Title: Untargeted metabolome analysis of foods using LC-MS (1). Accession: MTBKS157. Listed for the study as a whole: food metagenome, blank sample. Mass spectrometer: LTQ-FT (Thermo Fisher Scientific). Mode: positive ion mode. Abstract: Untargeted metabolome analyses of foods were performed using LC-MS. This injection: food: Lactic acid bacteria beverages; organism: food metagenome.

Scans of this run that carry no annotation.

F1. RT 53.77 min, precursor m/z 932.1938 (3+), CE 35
s over 33%	893.2604, 1282.8402, 1996.1638
m 8 to 33%	1027.1973, 1151.9604, 1177.7565, 1920.0033, 1920.9030, 1968.4602, 1971.4344, 1974.0803, 1976.5925, 1987.0673, 1990.0568, 1991.5583, 1996.9983
w up to 8%	730.7160, 822.5331, 914.4354, 1094.7661, 1839.1306, 1927.2777

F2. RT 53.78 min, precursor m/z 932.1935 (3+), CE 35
s over 33%	893.2660, 1177.8353, 1283.0237, 1972.6633, 1975.4817, 1983.0354
m 8 to 33%	823.1375, 1027.0432, 1027.7394, 1151.7139, 1334.6969, 1909.2755, 1941.0145, 1945.7911, 1947.7361, 1963.5579, 1971.7712, 1973.7014, 1978.6854, 1992.0917, 1996.1302, 1997.5657

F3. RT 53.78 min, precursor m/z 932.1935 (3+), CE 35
s over 33%	893.4226, 1027.3671, 1178.3508, 1283.3278
m 8 to 33%	742.4487, 766.0919, 822.6221, 851.1913, 855.8649, 898.6522, 949.0418, 1028.1056, 1055.8405, 1094.6885, 1151.8030, 1152.8444, 1177.6846, 1282.7106, 1972.9382, 1979.9413, 1987.0419
w up to 8%	1964.8702

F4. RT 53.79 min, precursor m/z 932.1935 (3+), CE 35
s over 33%	893.1208, 1282.7316, 1838.2146, 1892.7987, 1981.3372, 1992.0774, 1993.9840
m 8 to 33%	1027.1428, 1177.7039, 1862.8171, 1869.7994, 1870.8468, 1894.2758, 1908.4856, 1926.9071, 1941.0232, 1958.0553, 1969.2097, 1971.8123, 1979.8280, 1988.3002, 1998.3766

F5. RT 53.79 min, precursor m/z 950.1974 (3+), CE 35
s over 33%	911.3254, 1309.9600, 1987.2618
m 8 to 33%	822.3585, 851.0082, 873.6893, 1054.1478, 1204.8855, 1205.6204, 1920.7281, 1952.4825, 1988.5912
w up to 8%	742.4407, 902.2883, 1054.7712, 1868.6503, 1888.9929, 1899.5443, 1939.2478, 1951.1737, 1958.0873, 1994.0276

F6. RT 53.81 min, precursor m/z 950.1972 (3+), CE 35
s over 33%	911.2404, 1204.7456, 1309.9911, 1985.9773
m 8 to 33%	822.4862, 1054.2314, 1148.7458, 1205.7856, 1908.7863, 1958.9701, 1962.0872, 1995.1335
w up to 8%	574.8261, 850.8117, 851.5781, 873.4637, 1088.6477, 1334.6327, 1825.2267, 1919.5463, 1920.9705, 1966.9427

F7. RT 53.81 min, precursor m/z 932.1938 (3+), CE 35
s over 33%	1931.3694, 1962.1550, 1965.9071, 1974.0887
m 8 to 33%	1921.0529, 1939.1150, 1941.2605, 1952.5302, 1964.4762, 1967.9709, 1977.1427, 1999.2654
w up to 8%	893.1008, 1710.5892, 1892.2205, 1910.5927, 1940.6501, 1959.6915, 1986.3314, 1988.1205, 1991.5284, 1992.6096

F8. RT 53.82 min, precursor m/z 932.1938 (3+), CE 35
s over 33%	822.8450, 893.5201, 1178.2761, 1283.5250
m 8 to 33%	742.5050, 766.0934, 851.2252, 855.8515, 914.4385, 1027.2803, 1027.8921, 1094.7175, 1095.6337, 1151.7800, 1152.7355, 1282.8615, 1854.7361, 1890.2018, 1897.7590, 1944.5677, 1955.1964, 1966.1564

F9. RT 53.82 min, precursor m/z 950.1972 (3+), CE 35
s over 33%	1907.5123, 1964.1105, 1991.2263
m 8 to 33%	911.0615, 1204.6833, 1309.7766, 1967.5383, 1977.1887, 1984.7032, 1986.0626, 1994.1364, 1997.0927
w up to 8%	916.5622, 935.9570, 1857.1145, 1922.2736, 1945.5895, 1947.7872, 1952.4647, 1971.9905, 1992.4919, 1998.3925

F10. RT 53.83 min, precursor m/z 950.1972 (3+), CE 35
s over 33%	911.4829, 1204.9684, 1310.4481
m 8 to 33%	851.1087, 873.6453, 1054.3384, 1205.8655, 1309.7041, 1973.0013, 1980.7494, 1990.8263
w up to 8%	765.7596, 822.2244, 822.8510, 902.3320, 910.8400, 1148.7800, 1334.7648, 1955.6691, 1973.7087, 1978.1083, 1981.7366

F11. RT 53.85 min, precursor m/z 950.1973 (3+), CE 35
s over 33%	911.0817, 1204.8064, 1309.7206, 1844.1375, 1941.6488, 1973.5662, 1983.2970, 1984.7482, 1989.8674
m 8 to 33%	873.6209, 902.0807, 912.6785, 1818.2084, 1926.3917, 1927.3075, 1934.0999, 1961.4213, 1964.6134, 1979.0477, 1990.9376, 1991.8411, 1997.0341

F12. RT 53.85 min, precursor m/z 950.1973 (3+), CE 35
s over 33%	911.4770, 1205.0387, 1310.4458, 1964.6185, 1989.1000, 1990.9382
m 8 to 33%	822.4713, 851.0218, 873.6777, 1054.3557, 1055.1492, 1205.7043, 1309.8346, 1973.9930, 1984.2156, 1997.0228
w up to 8%	742.5158, 766.1519, 914.5004, 1952.1727, 1975.7533, 1976.7887

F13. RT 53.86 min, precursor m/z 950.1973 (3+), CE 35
s over 33%	911.8235, 1205.8560, 1310.8512, 1970.9469, 1979.0886, 1981.4010, 1995.8513
m 8 to 33%	822.6287, 823.4451, 836.3560, 1054.4207, 1055.0361, 1204.8518, 1206.9792, 1846.8973, 1941.5519, 1944.6302, 1957.7948, 1973.9701, 1976.5236, 1993.1156, 1999.8363

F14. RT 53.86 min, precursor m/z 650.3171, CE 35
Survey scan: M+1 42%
s over 33%	279.1703
m 8 to 33%	392.2604
w up to 8%	632.2098

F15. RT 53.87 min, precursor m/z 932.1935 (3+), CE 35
s over 33%	893.8244, 1027.5514, 1178.6492, 1283.6389, 1959.1487, 1983.4713, 1989.2767, 1996.0533
m 8 to 33%	822.9562, 851.6314, 855.9980, 1152.1744, 1284.3265, 1908.4586, 1953.2548, 1966.8202, 1968.0709, 1972.1671, 1977.5715, 1984.7849, 1986.6700, 1991.0424

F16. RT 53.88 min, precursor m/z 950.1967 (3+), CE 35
s over 33%	911.5235, 1205.0631, 1310.1141
m 8 to 33%	822.5496, 851.1704, 873.7496, 1054.4081, 1055.1384, 1205.7896, 1310.8875, 1956.6981, 1963.9437, 1974.1818, 1981.7899, 1984.0604, 1984.8961, 1994.0280, 1996.3165, 1998.1010, 1999.6036
w up to 8%	742.3796, 1907.8732

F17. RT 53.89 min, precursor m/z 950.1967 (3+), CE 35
s over 33%	911.8759, 1205.8137, 1310.9728, 1946.2430, 1966.9208, 1977.0062, 1983.0481, 1994.7836
m 8 to 33%	874.3328, 1886.5964, 1887.9050, 1929.4246, 1936.0050, 1952.8733, 1959.2020, 1964.4469, 1967.9437, 1980.1047, 1984.0350, 1991.9706, 1998.9006, 1999.8445

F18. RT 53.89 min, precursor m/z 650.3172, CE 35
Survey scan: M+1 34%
s over 33%	279.1807
m 8 to 33%	392.3111
w up to 8%	575.7429, 589.9450, 604.3626, 632.1692

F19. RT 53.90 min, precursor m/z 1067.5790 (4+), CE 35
s over 33%	1918.5182, 1923.3948
m 8 to 33%	1819.2106, 1830.5585, 1863.9275, 1896.4304, 1908.9674, 1916.2274, 1954.9957, 1955.9940, 1961.7084, 1966.8678, 1971.5350, 1989.7064, 1993.3715, 1996.6708, 1998.0416, 1999.1635
w up to 8%	1780.5206, 1867.7125, 1908.2560, 1981.7273

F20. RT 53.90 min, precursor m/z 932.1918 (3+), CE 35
s over 33%	893.9789, 1178.5787, 1283.5742, 1941.7054, 1999.7401
m 8 to 33%	548.5577, 822.8668, 823.7477, 851.6752, 856.0696, 1027.6351, 1179.2925, 1284.2269, 1334.6918, 1901.6957, 1917.0319, 1922.9718, 1935.6770, 1968.7814, 1983.2260, 1995.7991, 1997.2419

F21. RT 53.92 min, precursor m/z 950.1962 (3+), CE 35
s over 33%	911.8331, 1054.7231, 1310.2147, 1310.8638
m 8 to 33%	851.1650, 874.0380, 911.2160, 1205.1587, 1205.7927, 1206.5714, 1894.6057, 1920.6643, 1954.0204, 1996.7654
w up to 8%	742.4749, 766.1458, 822.3434, 822.9567, 902.4865, 1083.3606, 1965.6467, 1985.4584

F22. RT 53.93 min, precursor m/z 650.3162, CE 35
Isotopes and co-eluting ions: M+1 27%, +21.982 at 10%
s over 33%	279.1917
m 8 to 33%	392.4427, 632.1484
w up to 8%	604.1729, 638.5965

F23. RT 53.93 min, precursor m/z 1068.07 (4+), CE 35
s over 33%	1857.6322, 1984.3264, 1996.5836, 1999.4021
m 8 to 33%	1827.0262, 1871.0255, 1889.6937, 1892.4583, 1955.7898, 1957.2664, 1961.4862, 1977.3873, 1979.6078, 1983.3925, 1987.0333, 1995.0222
w up to 8%	985.9985, 1882.2111, 1891.0588, 1927.0590, 1975.8881, 1992.5398

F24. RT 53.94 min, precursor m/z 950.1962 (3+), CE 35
s over 33%	912.2231, 1205.9114, 1311.0879, 1925.6824, 1947.0863, 1959.6881, 1970.1603
m 8 to 33%	823.0964, 874.4112, 1054.6411, 1055.3103, 1077.9578, 1206.7354, 1311.8508, 1766.5170, 1833.6217, 1940.3459, 1945.1241, 1948.1062, 1951.1989, 1980.7009, 1989.5573

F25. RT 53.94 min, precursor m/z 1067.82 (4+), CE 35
s over 33%	1863.8439, 1949.1145, 1966.5782, 1972.6036
m 8 to 33%	1888.2703, 1912.1241, 1916.0477, 1948.3033, 1952.8059, 1954.7872, 1970.9446, 1973.3534, 1974.9762, 1975.6252, 1978.6215, 1980.4808, 1984.0380, 1987.5081, 1989.4052, 1994.8860, 1998.2391
w up to 8%	1944.4174

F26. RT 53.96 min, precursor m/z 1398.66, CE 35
s over 33%	1151.8877, 1178.1831, 1282.7336, 1283.4197, 1334.5349, 1339.5403
m 8 to 33%	783.4706, 897.5106, 1077.3325, 1096.8047, 1113.0295, 1153.1526, 1264.8389, 1266.3010, 1274.5220, 1335.6375

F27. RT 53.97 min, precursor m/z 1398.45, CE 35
s over 33%	1095.4790, 1151.9485, 1264.9978, 1282.8088, 1339.7042, 1365.5957
m 8 to 33%	1152.6801, 1335.9219

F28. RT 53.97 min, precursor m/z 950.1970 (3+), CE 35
s over 33%	912.1910, 1206.1880, 1311.1497
m 8 to 33%	823.3519, 874.5909, 1054.8644, 1055.7034, 1205.3154, 1311.9718, 1813.7299, 1903.5417, 1966.5870, 1974.6721, 1998.2150
w up to 8%	742.4274, 743.4690, 912.9523, 1089.6586, 1206.9459, 1207.7855, 1958.8318, 1984.7131

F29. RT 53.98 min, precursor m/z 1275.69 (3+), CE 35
s over 33%	1867.2843, 1995.0446, 1997.7498
m 8 to 33%	1696.1149, 1950.8729, 1952.7203
w up to 8%	1352.9089, 1898.2156, 1903.9811, 1906.8826, 1909.2897, 1921.1028, 1924.8473, 1959.2589, 1964.0333, 1969.0936, 1973.8201, 1983.0012, 1991.1884, 1994.1874, 1995.8739

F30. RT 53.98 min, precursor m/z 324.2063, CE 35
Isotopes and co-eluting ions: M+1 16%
s over 33%	268.2185
